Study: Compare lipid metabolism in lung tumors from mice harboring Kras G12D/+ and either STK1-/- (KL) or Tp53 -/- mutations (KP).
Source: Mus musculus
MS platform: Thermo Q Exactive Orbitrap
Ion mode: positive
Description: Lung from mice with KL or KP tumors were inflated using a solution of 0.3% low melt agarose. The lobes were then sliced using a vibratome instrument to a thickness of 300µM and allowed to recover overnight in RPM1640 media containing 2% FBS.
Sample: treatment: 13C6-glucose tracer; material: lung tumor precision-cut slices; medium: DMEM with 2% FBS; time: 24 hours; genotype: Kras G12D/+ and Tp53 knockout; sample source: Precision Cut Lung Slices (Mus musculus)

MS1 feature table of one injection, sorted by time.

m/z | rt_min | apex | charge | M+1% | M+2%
1577.220 | 12.68 | 3.5e6 | 1 | 90 | -
1538.153 | 12.68 | 3.3e6 | 1 | 90 | -
1500.174 | 12.68 | 2.5e6 | 1 | 49 | -
1497.164 | 12.68 | 1.4e6 | - | - | -
1574.212 | 12.69 | 3.8e6 | 1 | 96 | -
1484.184 | 12.69 | 1.4e6 | - | - | -
1566.177 | 12.69 | 1.1e6 | - | - | -
824.616 | 12.70 | 1.0e7 | 1 | 54 | -
784.583 | 12.70 | 5.9e6 | 1 | 54 | -
783.573 | 12.70 | 4.3e6 | - | - | -
771.630 | 12.70 | 3.1e6 | - | - | -
668.524 | 12.70 | 2.7e6 | - | - | -
647.503 | 12.70 | 1.8e6 | - | - | -
788.543 | 12.70 | 1.5e6 | 1 | 51 | -
816.588 | 12.70 | 1.0e6 | - | - | -
723.564 | 12.71 | 8.1e6 | 1 | 40 | 10
775.645 | 12.71 | 3.9e6 | - | - | -
777.651 | 12.71 | 3.9e6 | 1 | 58 | -
774.642 | 12.71 | 3.7e6 | - | - | -
827.626 | 12.71 | 3.0e6 | 1 | 39 | -
1134.788 | 12.71 | 1.8e6 | 1 | 82 | -
1523.176 | 12.71 | 1.7e6 | - | - | -
780.661 | 12.71 | 1.6e6 | - | - | -
1536.215 | 12.71 | 1.6e6 | 1 | 107 | -
781.665 | 12.71 | 1.5e6 | - | - | -
1534.159 | 12.71 | 9.3e5 | - | - | -
1556.199 | 12.72 | 6.2e6 | 1 | 81 | -
1559.215 | 12.72 | 5.8e6 | - | - | -
776.647 | 12.72 | 4.1e6 | - | - | -
1528.112 | 12.72 | 3.7e6 | 1 | 81 | -
1493.164 | 12.72 | 2.3e6 | - | - | -
1499.166 | 12.72 | 2.3e6 | - | - | -
1483.183 | 12.72 | 2.1e6 | - | - | -
823.668 | 12.72 | 1.3e6 | 1 | 67 | -
1602.230 | 12.72 | 1.1e6 | - | - | -
1495.178 | 12.72 | 9.3e5 | - | - | -
1565.170 | 12.72 | 1.7e6 | - | - | -
1522.118 | 12.72 | 1.6e6 | 1 | 127 | -
1486.121 | 12.72 | 1.3e6 | 1 | 63 | -
779.657 | 12.73 | 2.7e6 | - | - | -
756.571 | 12.73 | 2.6e6 | - | - | -
1535.218 | 12.73 | 2.5e6 | - | - | -
802.575 | 12.73 | 2.2e6 | 1 | 57 | -
781.583 | 12.74 | 6.9e6 | 1 | 48 | 16
774.541 | 12.74 | 6.7e6 | 1 | 49 | -
803.626 | 12.74 | 4.9e6 | 1 | 42 | -
690.543 | 12.74 | 1.3e6 | - | - | -
826.651 | 12.74 | 9.8e5 | - | - | -
732.591 | 12.75 | 1.2e7 | 1 | 48 | -
1480.110 | 12.75 | 5.0e6 | 1 | 85 | 63
970.786 | 12.75 | 4.7e6 | - | - | -
1582.215 | 12.75 | 2.0e6 | - | - | -
1532.207 | 12.75 | 1.7e6 | - | - | -
716.595 | 12.75 | 1.3e6 | - | - | -
536.516 | 12.75 | 1.0e6 | - | - | -
558.509 | 12.76 | 8.5e6 | 1 | 40 | 10
644.524 | 12.76 | 6.7e6 | 1 | 35 | 8
641.514 | 12.76 | 6.1e6 | 1 | 44 | 16
561.519 | 12.76 | 4.8e6 | - | - | -
820.586 | 12.76 | 4.2e6 | 1 | 57 | -
626.513 | 12.76 | 2.7e6 | 1 | 41 | -
972.793 | 12.76 | 1.6e6 | - | - | -
1494.170 | 12.76 | 1.0e6 | - | - | -
532.502 | 12.76 | 1.0e6 | - | - | -
587.540 | 12.76 | 9.8e5 | - | - | -
973.796 | 12.77 | 7.2e6 | 1 | 66 | 27
581.600 | 12.77 | 4.2e6 | 1 | 49 | -
623.504 | 12.77 | 3.1e6 | 1 | 42 | -
874.768 | 12.77 | 3.0e6 | - | - | -
534.509 | 12.77 | 1.6e6 | - | - | -
922.777 | 12.78 | 9.9e6 | - | - | -
780.590 | 12.78 | 8.5e6 | - | - | -
843.649 | 12.78 | 8.3e6 | 1 | 42 | 31
599.610 | 12.78 | 4.5e6 | 1 | 43 | -
807.635 | 12.78 | 1.2e6 | - | - | -
596.525 | 12.78 | 1.1e6 | - | - | -
1550.212 | 12.79 | 6.0e6 | 1 | 103 | 78
1508.133 | 12.79 | 3.2e6 | - | - | -
520.473 | 12.79 | 9.5e5 | - | - | -
1540.166 | 12.79 | 4.9e6 | 1 | 91 | -
602.513 | 12.79 | 2.6e6 | 1 | 44 | -
850.632 | 12.79 | 1.3e6 | 1 | 52 | -
1603.236 | 12.79 | 1.3e6 | 1 | 81 | -
734.606 | 12.80 | 5.5e6 | 1 | 60 | 18
1584.231 | 12.80 | 4.5e6 | 1 | 109 | 76
620.524 | 12.80 | 3.5e6 | 1 | 35 | -
697.365 | 12.80 | 2.7e6 | 1 | 36 | -
1562.234 | 12.80 | 2.3e6 | 1 | 90 | -
640.603 | 12.80 | 1.5e6 | - | - | -
696.656 | 12.80 | 9.5e5 | - | - | -
599.504 | 12.81 | 5.9e6 | 1 | 42 | 11
617.514 | 12.81 | 5.8e6 | 1 | 48 | -
1498.121 | 12.81 | 5.1e6 | 1 | 91 | -
757.708 | 12.81 | 2.9e6 | 1 | 53 | -
613.555 | 12.81 | 2.5e6 | 1 | 41 | -
802.663 | 12.81 | 2.4e6 | - | - | -
1509.143 | 12.81 | 2.3e6 | 1 | 51 | -
1566.181 | 12.81 | 1.4e6 | 1 | 101 | 74
1500.136 | 12.82 | 8.8e6 | 1 | 98 | 43
1542.183 | 12.82 | 6.5e6 | 1 | 104 | 56
803.667 | 12.82 | 2.9e6 | 1 | 70 | -
801.659 | 12.82 | 2.5e6 | - | - | -
799.653 | 12.82 | 2.0e6 | - | - | -
798.650 | 12.82 | 1.7e6 | - | - | -
1476.133 | 12.82 | 1.6e6 | 1 | 79 | -
1611.251 | 12.82 | 1.4e6 | - | - | -
1600.225 | 12.82 | 1.2e6 | - | - | -
1534.178 | 12.83 | 1.1e7 | 1 | 86 | 47
1492.132 | 12.83 | 9.7e6 | 1 | 97 | 57
758.606 | 12.83 | 2.6e6 | 1 | 64 | -
807.681 | 12.83 | 1.7e6 | - | - | -
1608.291 | 12.83 | 9.6e5 | - | - | -
1485.143 | 12.83 | 9.5e5 | - | - | -
605.551 | 12.84 | 9.4e6 | 1 | 48 | 15
574.556 | 12.84 | 5.2e6 | 1 | 45 | 11
1626.242 | 12.84 | 3.9e6 | 1 | 104 | 66
800.655 | 12.84 | 2.8e6 | - | - | -
1524.136 | 12.84 | 1.6e6 | 1 | 120 | 71
1573.263 | 12.85 | 3.3e6 | 1 | 81 | 61
1601.228 | 12.85 | 1.6e6 | - | - | -
796.674 | 12.85 | 1.6e6 | 1 | 66 | -
1587.203 | 12.85 | 1.5e6 | 1 | 90 | -
733.584 | 12.85 | 1.3e6 | - | - | -
592.566 | 12.86 | 5.1e6 | 1 | 35 | -
1560.227 | 12.86 | 4.2e6 | 1 | 79 | -
808.667 | 12.86 | 3.1e6 | 1 | 38 | -
732.580 | 12.86 | 1.6e6 | - | - | -
1596.315 | 12.86 | 1.1e6 | 1 | 116 | 53
608.561 | 12.86 | 9.2e5 | - | - | -
1557.232 | 12.86 | 9.9e6 | 1 | 91 | 53
1565.236 | 12.86 | 4.1e6 | 1 | 83 | 43
1542.144 | 12.86 | 3.2e6 | 1 | 122 | 58
805.677 | 12.86 | 3.1e6 | 1 | 47 | -
1584.189 | 12.86 | 2.1e6 | 1 | 125 | -
760.618 | 12.86 | 1.2e6 | - | - | -
821.701 | 12.87 | 1.7e6 | 1 | 77 | -
1550.151 | 12.87 | 1.4e6 | 1 | 71 | -
712.570 | 12.87 | 1.0e6 | - | - | -
797.647 | 12.87 | 9.7e5 | - | - | -
769.622 | 12.88 | 1.1e7 | 1 | 43 | -
1649.295 | 12.88 | 3.8e6 | 1 | 97 | 50
1545.235 | 12.88 | 1.2e6 | - | - | -
1577.277 | 12.88 | 1.1e6 | - | - | -
801.602 | 12.89 | 3.6e6 | 1 | 38 | 20
1564.230 | 12.89 | 1.6e6 | - | - | -
827.722 | 12.89 | 1.3e6 | 1 | 59 | 71
716.559 | 12.90 | 9.6e6 | 1 | 45 | -
708.556 | 12.90 | 3.0e6 | 1 | 43 | -
1607.244 | 12.90 | 2.4e6 | 1 | 97 | 79
823.709 | 12.90 | 2.1e6 | 1 | 66 | 96
889.700 | 12.90 | 1.4e6 | 1 | 64 | -
655.566 | 12.90 | 1.1e6 | - | - | -
834.654 | 12.91 | 6.5e6 | - | - | -
946.720 | 12.91 | 4.0e6 | 1 | 54 | 16
819.569 | 12.91 | 9.8e5 | - | - | -
1356.910 | 12.91 | 9.7e5 | 1 | 80 | -
711.567 | 12.92 | 2.2e6 | - | - | -
783.602 | 12.92 | 2.0e6 | - | - | -
1625.296 | 12.92 | 1.3e6 | - | - | -
849.625 | 12.92 | 1.3e6 | - | - | -
833.651 | 12.93 | 1.2e7 | - | - | -
1339.884 | 12.93 | 4.7e6 | 1 | 69 | -
835.657 | 12.93 | 2.2e6 | - | - | -
973.739 | 12.94 | 6.4e6 | 1 | 33 | -
567.498 | 12.94 | 3.2e6 | - | - | -
589.481 | 12.94 | 1.8e6 | - | - | -
570.509 | 12.94 | 1.4e6 | - | - | -
526.520 | 12.94 | 1.2e6 | - | - | -
793.557 | 12.94 | 1.1e6 | - | - | -
1626.298 | 12.94 | 1.1e6 | 1 | 76 | -
863.636 | 12.95 | 2.2e6 | - | - | -
820.585 | 12.95 | 1.8e6 | 1 | 54 | -
678.603 | 12.95 | 1.1e6 | - | - | -
790.575 | 12.95 | 1.1e6 | - | - | -
622.541 | 12.95 | 9.8e5 | - | - | -
808.585 | 12.95 | 9.3e5 | - | - | -
618.582 | 12.96 | 9.0e6 | 1 | 46 | -
828.693 | 12.96 | 7.0e6 | 1 | 54 | 16
846.621 | 12.96 | 4.5e6 | - | - | -
760.622 | 12.96 | 4.1e6 | 1 | 55 | -
813.610 | 12.96 | 3.3e6 | - | - | -
666.640 | 12.96 | 2.0e6 | 1 | 57 | -
590.514 | 12.96 | 1.1e6 | - | - | -
972.735 | 12.97 | 9.9e6 | - | - | -
870.755 | 12.97 | 3.6e6 | - | - | -
568.502 | 12.97 | 1.3e6 | - | - | -
612.593 | 12.97 | 1.2e6 | - | - | -
954.724 | 12.97 | 1.2e6 | - | - | -
984.775 | 12.97 | 9.3e5 | 1 | 66 | -
600.572 | 12.98 | 7.8e6 | 1 | 42 | 12
862.632 | 12.98 | 3.9e6 | - | - | -
695.653 | 12.98 | 3.1e6 | - | - | -
696.614 | 12.98 | 2.9e6 | 1 | 48 | -
784.585 | 12.98 | 2.1e6 | 1 | 59 | -
771.563 | 12.98 | 1.4e6 | - | - | -
641.514 | 12.99 | 8.9e6 | 1 | 41 | 19
644.524 | 12.99 | 7.1e6 | 1 | 41 | -
872.638 | 12.99 | 4.9e6 | - | - | -
623.504 | 12.99 | 4.8e6 | 1 | 42 | -
616.530 | 12.99 | 4.0e6 | 1 | 51 | -
666.506 | 12.99 | 2.4e6 | 1 | 47 | -
826.632 | 12.99 | 2.1e6 | 1 | 47 | -
913.805 | 12.99 | 2.1e6 | 1 | 50 | -
742.575 | 12.99 | 1.9e6 | - | - | -
664.500 | 12.99 | 1.5e6 | - | - | -
853.677 | 12.99 | 9.4e5 | - | - | -
775.595 | 12.99 | 7.1e6 | 1 | 41 | 22
950.819 | 12.99 | 6.6e6 | 1 | 72 | -
626.513 | 12.99 | 3.3e6 | 1 | 50 | -
847.625 | 12.99 | 2.8e6 | 1 | 36 | -
977.837 | 12.99 | 2.3e6 | 1 | 37 | -
813.548 | 12.99 | 2.0e6 | - | - | -
840.575 | 12.99 | 1.3e6 | - | - | -
810.657 | 12.99 | 9.3e5 | - | - | -
573.488 | 12.99 | 9.3e5 | - | - | -
811.607 | 13.00 | 4.6e6 | 1 | 71 | -
846.601 | 13.00 | 2.0e6 | 1 | 55 | -
929.831 | 13.00 | 1.7e6 | - | - | -
864.708 | 13.00 | 1.7e6 | - | - | -
826.672 | 13.00 | 9.7e5 | 1 | 84 | -
694.650 | 13.01 | 6.6e6 | - | - | -
836.615 | 13.01 | 4.1e6 | 1 | 48 | -
888.648 | 13.01 | 3.5e6 | 1 | 61 | -
562.556 | 13.01 | 2.8e6 | 1 | 43 | -
663.496 | 13.01 | 2.7e6 | - | - | -
580.567 | 13.01 | 2.6e6 | 1 | 49 | -
873.641 | 13.01 | 2.5e6 | 1 | 37 | -
1001.838 | 13.01 | 1.9e6 | - | - | -
871.758 | 13.01 | 1.9e6 | - | - | -
696.657 | 13.01 | 1.1e6 | - | - | -
743.578 | 13.01 | 9.8e5 | - | - | -
690.619 | 13.03 | 6.0e6 | 1 | 53 | 14
785.579 | 13.04 | 1.4e6 | - | - | -
902.760 | 13.04 | 1.1e6 | - | - | -
776.617 | 13.05 | 1.1e7 | 1 | 44 | 12
779.627 | 13.05 | 6.2e6 | - | - | -
766.575 | 13.05 | 5.8e6 | - | - | -
912.802 | 13.05 | 3.5e6 | - | - | -
849.656 | 13.06 | 2.6e6 | 1 | 29 | -
952.825 | 13.06 | 1.9e6 | - | - | -
800.644 | 13.06 | 1.6e6 | - | - | -
896.639 | 13.06 | 1.0e6 | - | - | -
758.222 | 13.06 | 3.5e6 | 1 | 73 | 48
812.544 | 13.07 | 4.0e6 | - | - | -
658.480 | 13.07 | 1.1e6 | - | - | -
639.496 | 13.08 | 9.3e6 | 1 | 38 | 10
642.506 | 13.08 | 8.3e6 | 1 | 35 | -
791.563 | 13.08 | 6.1e6 | - | - | -
848.653 | 13.08 | 4.3e6 | - | - | -
780.628 | 13.08 | 4.0e6 | 1 | 46 | -
804.592 | 13.08 | 3.6e6 | 1 | 50 | -
847.758 | 13.08 | 3.1e6 | - | - | -
976.834 | 13.08 | 2.9e6 | - | - | -
655.470 | 13.08 | 1.5e6 | - | - | -
577.520 | 13.08 | 1.4e6 | - | - | -
789.548 | 13.08 | 1.2e6 | - | - | -
801.648 | 13.08 | 1.2e6 | - | - | -
806.570 | 13.08 | 1.2e6 | - | - | -
871.672 | 13.08 | 1.0e6 | - | - | -
895.680 | 13.08 | 9.9e5 | - | - | -
849.765 | 13.09 | 8.5e6 | - | - | -
592.530 | 13.09 | 2.7e6 | 1 | 42 | -
692.522 | 13.09 | 1.5e6 | - | - | -
985.900 | 13.09 | 1.2e6 | - | - | -
762.529 | 13.09 | 1.1e6 | - | - | -
867.658 | 13.10 | 7.7e6 | 1 | 48 | 30
703.575 | 13.10 | 2.4e6 | - | - | -
829.680 | 13.10 | 2.3e6 | 1 | 50 | -
792.591 | 13.10 | 1.4e6 | - | - | -
948.735 | 13.10 | 1.2e6 | - | - | -
648.629 | 13.10 | 9.8e5 | - | - | -
689.644 | 13.10 | 9.5e5 | - | - | -
666.580 | 13.11 | 7.5e6 | 1 | 48 | 17
738.583 | 13.11 | 3.3e6 | 1 | 30 | -
572.526 | 13.11 | 1.7e6 | 1 | 36 | -
804.626 | 13.11 | 1.5e6 | - | - | -
682.554 | 13.11 | 9.5e5 | - | - | -
822.637 | 13.12 | 1.2e7 | 1 | 56 | -
768.591 | 13.12 | 5.1e6 | 1 | 47 | -
782.597 | 13.12 | 3.7e6 | - | - | -
689.512 | 13.12 | 2.6e6 | 1 | 57 | -
788.545 | 13.12 | 2.0e6 | - | - | -
810.681 | 13.12 | 1.4e6 | - | - | -
537.488 | 13.13 | 3.9e6 | 1 | 35 | -
667.530 | 13.13 | 3.8e6 | 1 | 56 | -
649.519 | 13.13 | 2.2e6 | 1 | 45 | -
764.676 | 13.13 | 1.1e6 | - | - | -
615.496 | 13.13 | 9.2e6 | 1 | 44 | 12
593.514 | 13.13 | 7.2e6 | 1 | 39 | 14
798.602 | 13.13 | 6.9e6 | - | - | -
618.506 | 13.13 | 6.2e6 | 1 | 41 | -
596.524 | 13.13 | 5.3e6 | 1 | 27 | -
670.540 | 13.13 | 2.6e6 | 1 | 37 | -
540.498 | 13.13 | 1.5e6 | - | - | -
631.470 | 13.13 | 1.4e6 | 1 | 51 | -
764.607 | 13.13 | 1.4e6 | - | - | -
1276.355 | 13.13 | 1.2e6 | - | - | -
693.525 | 13.13 | 1.2e6 | - | - | -
674.572 | 13.13 | 1.1e6 | - | - | -
652.529 | 13.13 | 1.0e6 | - | - | -
854.707 | 13.13 | 9.4e5 | - | - | -
608.577 | 13.13 | 9.4e5 | - | - | -
843.658 | 13.14 | 1.1e7 | 1 | 48 | 37
857.711 | 13.14 | 3.8e6 | 1 | 62 | -
706.576 | 13.14 | 3.2e6 | 1 | 50 | -
810.637 | 13.14 | 1.5e6 | - | - | -
861.806 | 13.14 | 9.2e5 | - | - | -
1277.355 | 13.16 | 1.8e6 | 1 | 100 | -
1122.774 | 13.17 | 2.4e6 | 1 | 79 | -
1177.831 | 13.17 | 1.4e6 | 1 | 73 | -
803.683 | 13.17 | 1.2e6 | - | - | -
829.737 | 13.17 | 9.8e5 | - | - | -
751.631 | 13.18 | 7.0e6 | 1 | 30 | 18
805.643 | 13.18 | 5.2e6 | 1 | 45 | -
818.702 | 13.18 | 4.7e6 | 1 | 78 | 43
1000.836 | 13.18 | 2.4e6 | - | - | -
872.616 | 13.18 | 2.1e6 | 1 | 59 | -
763.594 | 13.18 | 2.0e6 | - | - | -
589.556 | 13.18 | 1.8e6 | - | - | -
847.671 | 13.18 | 1.8e6 | - | - | -
984.896 | 13.18 | 1.6e6 | - | - | -
865.711 | 13.18 | 1.3e6 | - | - | -
1544.256 | 13.18 | 1.2e6 | - | - | -
588.571 | 13.18 | 1.1e6 | - | - | -
826.728 | 13.18 | 1.0e6 | - | - | -
907.793 | 13.18 | 9.6e5 | - | - | -
1461.147 | 13.19 | 1.9e6 | 1 | 60 | -
932.865 | 13.19 | 1.3e6 | 1 | 74 | -
1279.354 | 13.19 | 1.2e6 | - | - | -
882.792 | 13.20 | 1.0e7 | 1 | 69 | 23
986.791 | 13.20 | 1.5e6 | 1 | 48 | -
974.752 | 13.20 | 1.2e6 | 1 | 80 | -
837.548 | 13.20 | 1.0e6 | - | - | -
914.664 | 13.20 | 3.7e6 | 1 | 61 | 21
960.735 | 13.20 | 2.1e6 | 1 | 43 | -
917.674 | 13.20 | 1.6e6 | 1 | 66 | -
606.582 | 13.20 | 1.2e6 | - | - | -
646.540 | 13.21 | 7.9e6 | 1 | 39 | 12
783.601 | 13.21 | 4.2e6 | 1 | 52 | 26
1460.143 | 13.21 | 2.2e6 | - | - | -
802.573 | 13.21 | 1.9e6 | 1 | 58 | -
1510.159 | 13.21 | 1.6e6 | 1 | 120 | 75
712.579 | 13.21 | 1.1e6 | - | - | -
910.820 | 13.21 | 1.0e6 | 1 | 91 | -
643.530 | 13.22 | 1.1e7 | 1 | 52 | 16
620.598 | 13.22 | 5.9e6 | 1 | 46 | -
625.520 | 13.22 | 5.7e6 | 1 | 50 | -
665.512 | 13.22 | 3.3e6 | 1 | 36 | -
668.521 | 13.22 | 2.3e6 | 1 | 42 | -
852.648 | 13.22 | 1.5e6 | - | - | -
920.710 | 13.22 | 1.2e6 | 1 | 67 | -
996.802 | 13.22 | 1.1e6 | - | - | -
972.771 | 13.22 | 1.0e6 | - | - | -
628.529 | 13.23 | 4.3e6 | 1 | 49 | -
861.764 | 13.23 | 2.5e6 | - | - | -
901.727 | 13.23 | 2.0e6 | 1 | 65 | -
890.809 | 13.23 | 1.7e6 | - | - | -
872.771 | 13.24 | 1.1e7 | 1 | 60 | 20
888.802 | 13.24 | 8.0e6 | - | - | -
710.572 | 13.24 | 7.8e6 | 1 | 46 | -
713.582 | 13.24 | 4.8e6 | 1 | 44 | 15
806.607 | 13.24 | 4.5e6 | - | - | -
947.790 | 13.24 | 4.4e6 | - | - | -
904.736 | 13.24 | 3.4e6 | 1 | 64 | 21
698.255 | 13.24 | 2.4e6 | 1 | 62 | 35
618.546 | 13.24 | 2.0e6 | 1 | 48 | -
906.791 | 13.24 | 2.0e6 | - | - | -
807.649 | 13.24 | 1.3e6 | - | - | -
776.690 | 13.24 | 1.0e6 | - | - | -
938.817 | 13.24 | 9.5e5 | - | - | -
949.796 | 13.25 | 9.3e6 | - | - | -
603.572 | 13.25 | 7.3e6 | 1 | 43 | 10
775.669 | 13.25 | 4.0e6 | 1 | 47 | -
855.741 | 13.25 | 3.8e6 | 1 | 60 | -
794.698 | 13.25 | 3.2e6 | - | - | -
1074.774 | 13.25 | 1.5e6 | 1 | 74 | -
622.614 | 13.25 | 1.4e6 | - | - | -
999.813 | 13.25 | 1.1e6 | - | - | -
626.572 | 13.25 | 9.4e5 | - | - | -
848.616 | 13.26 | 1.1e7 | 1 | 56 | 17
568.535 | 13.26 | 8.7e6 | 1 | 31 | -
772.676 | 13.26 | 6.2e6 | 1 | 44 | 40
563.503 | 13.26 | 2.6e6 | - | - | -
598.541 | 13.26 | 2.5e6 | 1 | 40 | -
582.582 | 13.26 | 2.2e6 | 1 | 39 | -
1136.804 | 13.26 | 2.1e6 | 1 | 53 | -
666.546 | 13.26 | 2.0e6 | 1 | 48 | -
601.551 | 13.26 | 1.2e6 | - | - | -
591.571 | 13.26 | 1.1e6 | - | - | -
893.674 | 13.27 | 7.4e6 | 1 | 64 | 39
619.530 | 13.27 | 7.3e6 | 1 | 42 | 12
766.655 | 13.27 | 5.3e6 | 1 | 44 | 15
641.512 | 13.27 | 3.7e6 | 1 | 43 | -
632.598 | 13.27 | 2.7e6 | 1 | 50 | -
614.587 | 13.27 | 2.3e6 | 1 | 47 | -
644.521 | 13.27 | 2.0e6 | 1 | 43 | -
540.535 | 13.27 | 1.5e6 | - | - | -
862.768 | 13.27 | 1.4e6 | - | - | -
846.638 | 13.27 | 1.4e6 | - | - | -
617.533 | 13.27 | 1.3e6 | - | - | -
